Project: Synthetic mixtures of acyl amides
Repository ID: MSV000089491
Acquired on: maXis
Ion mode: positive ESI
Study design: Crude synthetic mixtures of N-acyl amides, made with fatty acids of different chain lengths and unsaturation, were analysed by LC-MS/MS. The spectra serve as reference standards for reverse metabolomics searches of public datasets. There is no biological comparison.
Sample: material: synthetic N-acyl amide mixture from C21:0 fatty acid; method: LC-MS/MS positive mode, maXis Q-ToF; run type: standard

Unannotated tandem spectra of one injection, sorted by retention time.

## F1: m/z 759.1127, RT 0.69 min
strong (>30%): 121.0638 622.0292
medium (5-30%): 138.0918 623.0339

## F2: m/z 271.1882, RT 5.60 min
strong (>30%): 271.1881
medium (5-30%): 88.0759 133.1022 256.2539
weak (<5%): 147.1233

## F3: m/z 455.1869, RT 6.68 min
strong (>30%): 338.1285
medium (5-30%): 144.0819 310.1358 339.1325 453.1752
weak (<5%): 123.0418

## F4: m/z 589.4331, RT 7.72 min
strong (>30%): 263.1131 281.1234 589.4293
medium (5-30%): 112.0855 137.0571 181.0827 217.1082 219.1267 235.1217 236.1239 264.1216
weak (<5%): 97.0631 175.1172 192.0804 195.0650 571.4243

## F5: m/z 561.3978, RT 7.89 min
strong (>30%): 561.3974
medium (5-30%): 205.0872
weak (<5%): 123.0388

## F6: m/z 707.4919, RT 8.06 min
strong (>30%): 707.4916
weak (<5%): 109.0649 123.0408 135.0441 181.0836 237.1060 279.1227 393.2296

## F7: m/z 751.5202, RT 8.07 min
strong (>30%): 751.5195
weak (<5%): 123.0410 195.1010 209.0801 237.1112 311.1453 379.2077

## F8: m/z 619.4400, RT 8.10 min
strong (>30%): 619.4392
medium (5-30%): 540.0040
weak (<5%): 123.0394 125.9931 197.0775 255.1205 287.9460 289.9413 331.9532 349.9680 353.9569 373.9602 393.9735 395.9664 413.9775 415.9720 455.9872 475.9953 477.9873 541.0080 558.0147 617.3990

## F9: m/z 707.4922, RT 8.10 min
strong (>30%): 707.4917
weak (<5%): 123.0398 193.0865 209.0796 279.1189 427.3859

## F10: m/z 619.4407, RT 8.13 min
strong (>30%): 619.4389
medium (5-30%): 540.0065
weak (<5%): 137.0556 248.9787 279.1543 331.9556 333.9494 351.9573 353.9621 373.9665 391.2501 393.9693 413.9754 415.9720 455.9911 475.9914 477.9851 478.9894 541.0114 558.0142

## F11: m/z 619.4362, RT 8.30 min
strong (>30%): 540.0082 558.0143 619.4398
medium (5-30%): 139.0742 287.9461 305.1768 309.9532 331.9503 351.9594 393.9693 413.9754 415.9710 455.9843 475.9940 477.9953 541.0137
weak (<5%): 101.0597 137.0560 289.9458 291.9345 353.9587 477.9374

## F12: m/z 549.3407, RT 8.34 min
strong (>30%): 122.0264 151.9831 241.0309
medium (5-30%): 120.0107 154.0002 177.9977 195.0259 243.0292 307.2997 378.3349 428.3199 430.3336 547.3559 549.3416
weak (<5%): 153.9791 193.0823 209.0796 242.0359

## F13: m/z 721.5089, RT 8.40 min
strong (>30%): 721.5082
medium (5-30%): 195.0986
weak (<5%): 123.0408 211.0937 233.1509 253.1066 323.1516 329.1604 351.1701 365.1969 379.2440

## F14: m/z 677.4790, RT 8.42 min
strong (>30%): 677.4814
weak (<5%): 123.0423 166.0590 197.0818 239.0940 279.1218 377.2667

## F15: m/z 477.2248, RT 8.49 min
strong (>30%): 279.0634 477.2245
medium (5-30%): 111.1176 171.0069 280.0667 389.1720

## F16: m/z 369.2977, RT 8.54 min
strong (>30%): 369.2975
medium (5-30%): 123.0384 309.1296
weak (<5%): 123.0810

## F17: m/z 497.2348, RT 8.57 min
strong (>30%): 83.0844 89.0560 121.0621 123.0419 133.0869 137.0571 138.0661 160.0583 165.0553 181.0798 193.0837 209.0813 233.1173 253.1141 267.1225 281.0972 295.1512 367.1758 482.3480 495.2565 497.2318

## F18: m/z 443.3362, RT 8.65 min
strong (>30%): 443.3353
medium (5-30%): 130.0532 144.0653
weak (<5%): 97.0665 123.0792 147.0773 182.0918 183.0613 197.0783

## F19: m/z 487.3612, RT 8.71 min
strong (>30%): 487.3611
medium (5-30%): 485.3334
weak (<5%): 123.0406 196.1019 484.3526

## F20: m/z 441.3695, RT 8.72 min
strong (>30%): 130.0488
medium (5-30%): 84.0439 123.0425 129.0652 147.0770 223.0888 237.1079 312.3264
weak (<5%): 109.0995 131.0522

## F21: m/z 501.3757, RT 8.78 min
strong (>30%): 501.3774
medium (5-30%): 194.0663 499.2463
weak (<5%): 163.0724 181.0805 223.0904 237.1026 311.1498

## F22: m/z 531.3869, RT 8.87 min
strong (>30%): 531.3862
medium (5-30%): 209.0797
weak (<5%): 97.0651 123.0822 137.0603 197.0794 211.0942 475.3845 529.3829

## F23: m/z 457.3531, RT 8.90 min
strong (>30%): 144.0659 162.0758 457.3508
medium (5-30%): 98.0591 116.0690 123.0422 138.0651 145.0676 197.0796 209.0789 396.3419
weak (<5%): 97.0666 123.0797 164.0771 181.0851 236.1320 320.3336

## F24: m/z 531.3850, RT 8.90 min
strong (>30%): 531.3879
medium (5-30%): 123.0410 137.0577 160.0609 529.3762
weak (<5%): 158.0457 179.1043 233.1172 283.1153 399.2022 528.3777

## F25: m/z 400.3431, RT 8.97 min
strong (>30%): 106.0505
medium (5-30%): 88.0390 95.0844 123.0423 179.1044 197.0772 207.1059 209.0801 382.3341

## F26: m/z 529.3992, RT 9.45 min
strong (>30%): 157.0762 158.0606 175.0867 203.0818 221.0926
medium (5-30%): 123.0422 130.0634 137.0546 159.0890 160.0630 176.0882 183.0627 204.0819 209.0816 222.0986 267.1223 295.1513 341.1598 397.1873 399.1980 472.3376 527.2809

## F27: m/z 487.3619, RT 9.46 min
strong (>30%): 136.0755 165.0545 182.0817 487.3606
medium (5-30%): 119.0495 123.0424 147.0425 149.0257 166.0560 424.3795 425.3785
weak (<5%): 91.0546 109.1005 137.0775

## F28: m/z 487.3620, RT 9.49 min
strong (>30%): 136.0753 487.3613
medium (5-30%): 165.0532 182.0824 428.3112
weak (<5%): 91.0549 95.0841 119.0518 123.0411 147.0447 159.0745 166.0540 197.0811 209.0783 221.1120 255.1243 267.1265 269.1367 424.3786 425.3874 429.3223 485.2505

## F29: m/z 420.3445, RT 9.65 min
strong (>30%): 420.3471
medium (5-30%): 123.0395 265.1409
weak (<5%): 112.0378 179.1036 181.0836 191.0673 192.0750 235.0923 361.1569 361.2780 363.1833

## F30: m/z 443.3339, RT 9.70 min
strong (>30%): 443.3347
weak (<5%): 109.1032 114.0562 120.0660 121.0635 123.0410 123.0813 137.0589 139.0774 163.0711 165.0502 181.0835 183.0594 197.0780 211.0953 237.1086 239.0890 251.1175 255.1155 261.1295 295.1525 311.1443
